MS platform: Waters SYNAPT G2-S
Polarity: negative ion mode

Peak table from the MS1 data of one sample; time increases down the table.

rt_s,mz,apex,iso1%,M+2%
694,816.488,1.3e3,-,-
694,554.478,4.7e2,-,-
694,877.500,4.2e2,-,-
694,966.427,4.2e2,-,-
694,905.596,3.6e2,-,-
694,770.540,3.5e2,-,-
694,912.591,3.3e2,-,-
694,693.427,3.0e2,-,-
694,771.560,3.0e2,-,-
695,584.525,4.2e2,-,-
695,820.555,3.3e2,-,-
696,841.506,6.6e2,-,-
696,879.604,5.4e2,-,-
696,828.492,5.0e2,-,-
696,870.554,4.1e2,-,-
696,815.577,3.1e2,-,-
696,853.505,2.6e2,-,-
697,801.544,1.1e3,-,-
697,663.447,5.7e2,-,-
697,931.609,5.2e2,-,-
697,673.486,4.5e2,-,-
698,780.483,8.8e2,-,-
698,751.548,7.3e2,-,-
698,701.507,4.8e2,-,-
699,720.490,8.1e2,-,-
699,723.494,7.0e2,45,-
699,759.535,3.1e2,-,-
700,864.460,1.6e3,-,-
700,767.492,5.7e2,-,-
700,846.501,4.6e2,-,-
700,803.532,3.5e2,-,-
700,736.483,2.9e2,-,-
700,337.205,2.8e2,-,-
700,677.469,2.8e2,-,-
701,814.550,9.2e2,-,-
701,269.212,4.2e2,-,-
701,748.573,4.1e2,-,-
701,480.308,3.7e2,-,-
701,529.313,3.1e2,-,-
701,903.559,3.0e2,-,-
702,787.543,1.4e3,-,-
702,965.424,7.5e2,-,-
702,690.516,4.8e2,-,-
702,873.560,4.3e2,-,-
702,305.247,3.8e2,-,-
702,823.547,3.2e2,-,-
702,781.524,3.0e2,-,-
703,295.228,6.5e2,-,-
703,750.503,6.3e2,-,-
703,930.597,6.1e2,47,-
703,733.495,3.1e2,-,-
703,725.500,2.8e2,-,-
703,734.502,2.7e2,-,-
703,479.317,2.7e2,-,-
705,580.493,1.2e3,45,-
705,534.488,6.5e2,-,-
705,870.528,4.4e2,-,-
705,570.465,4.4e2,-,-
705,341.004,4.1e2,-,-
705,805.516,3.1e2,-,-
706,834.535,6.4e2,-,-
706,698.509,5.0e2,-,-
706,479.294,3.7e2,-,-
706,876.460,3.2e2,-,-
706,251.132,3.0e2,-,-
706,856.510,2.8e2,-,-
706,931.508,2.7e2,-,-
706,758.532,2.5e2,-,-
707,872.548,6.3e2,-,-
707,858.537,4.9e2,-,-
707,808.531,3.1e2,-,-
707,752.551,3.0e2,-,-
707,842.552,2.7e2,-,-
707,746.537,2.5e2,-,-
707,737.485,2.5e2,-,-
708,255.234,6.4e2,-,-
708,744.487,3.0e2,-,-
708,513.322,2.9e2,-,-
708,705.474,2.9e2,-,-
708,798.529,2.7e2,-,-
709,806.526,8.7e2,-,-
709,888.553,3.6e2,-,-
709,635.323,3.3e2,-,-
709,899.577,2.7e2,-,-
709,758.606,2.5e2,-,-
710,793.564,6.6e2,-,-
710,646.405,3.6e2,-,-
710,733.525,3.3e2,-,-
710,952.592,2.6e2,-,-
711,653.510,8.5e2,65,-
711,756.589,2.8e2,-,-
712,747.562,7.2e2,-,-
712,719.526,6.1e2,-,-
712,816.554,4.8e2,-,-
712,781.513,3.5e2,-,-
712,792.512,3.1e2,-,-
712,149.994,3.0e2,-,-
713,879.575,4.6e2,-,-
713,850.440,4.4e2,-,-
713,870.480,3.7e2,-,-
